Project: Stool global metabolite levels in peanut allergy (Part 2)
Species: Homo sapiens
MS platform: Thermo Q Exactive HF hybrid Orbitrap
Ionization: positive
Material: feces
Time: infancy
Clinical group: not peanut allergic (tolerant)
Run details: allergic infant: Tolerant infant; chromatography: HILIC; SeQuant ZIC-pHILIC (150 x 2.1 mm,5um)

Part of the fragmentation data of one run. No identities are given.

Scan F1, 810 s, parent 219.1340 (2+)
(56.050,5),(67.055,4),(84.081,100),(130.086,75),(156.102,4),(173.128,6),
(219.134,50)

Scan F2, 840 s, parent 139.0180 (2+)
(54.129,10),(56.966,100),(58.938,8),(62.834,8),(72.037,8),(75.132,8),
(75.291,10),(75.367,9),(78.430,7),(78.454,8),(78.612,11),(78.658,8),
(121.792,8),(154.913,8)

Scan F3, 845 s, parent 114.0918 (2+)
(68.050,2),(69.071,6),(71.975,1),(72.027,1),(75.217,1),(78.388,1),
(78.425,1),(78.527,2),(79.055,6),(85.716,1),(86.354,1),(96.081,5),
(97.066,1),(114.092,100)

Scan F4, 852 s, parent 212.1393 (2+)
(58.066,25),(59.050,5),(70.066,18),(72.082,17),(88.076,9),(90.092,14),
(98.060,10),(123.011,14),(125.071,9),(167.118,5),(168.069,5),(195.113,100),
(212.137,31)

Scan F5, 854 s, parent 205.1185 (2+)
(56.050,4),(67.055,3),(84.081,100),(130.086,71),(142.086,8),(205.118,36)

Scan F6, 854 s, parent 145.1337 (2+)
(57.034,4),(71.128,3),(72.082,46),(77.320,4),(77.343,4),(80.794,4),
(80.819,4),(84.508,4),(84.534,4),(86.061,11),(121.966,5),(128.107,100),
(132.451,3),(145.134,34)

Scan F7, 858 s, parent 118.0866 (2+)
(55.055,50),(56.050,32),(59.050,6),(71.938,8),(71.959,7),(72.082,58),
(77.945,7),(78.328,7),(78.353,8),(83.050,8),(100.076,39),(101.060,100),
(107.881,7),(118.087,23)

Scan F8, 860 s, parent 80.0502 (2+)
(53.039,2),(80.050,100)

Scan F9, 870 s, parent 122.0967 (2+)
(79.055,6),(103.055,4),(105.070,100),(122.097,3)

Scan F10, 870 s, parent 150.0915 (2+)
(56.050,1),(71.686,1),(77.949,1),(78.057,1),(91.055,16),(103.054,1),
(107.050,11),(109.065,1),(119.050,9),(121.065,4),(132.081,1),(134.060,3),
(135.068,17),(150.091,100)

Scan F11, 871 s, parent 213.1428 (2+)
(70.066,12),(71.069,5),(77.827,2),(98.061,5),(99.064,5),(123.100,2),
(125.071,3),(126.075,3),(168.121,3),(195.112,2),(196.116,100),(213.142,31)

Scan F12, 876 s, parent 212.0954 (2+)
(58.066,4),(70.066,18),(72.081,3),(98.061,10),(122.097,3),(123.011,3),
(125.071,10),(167.118,5),(195.113,100),(212.095,76)
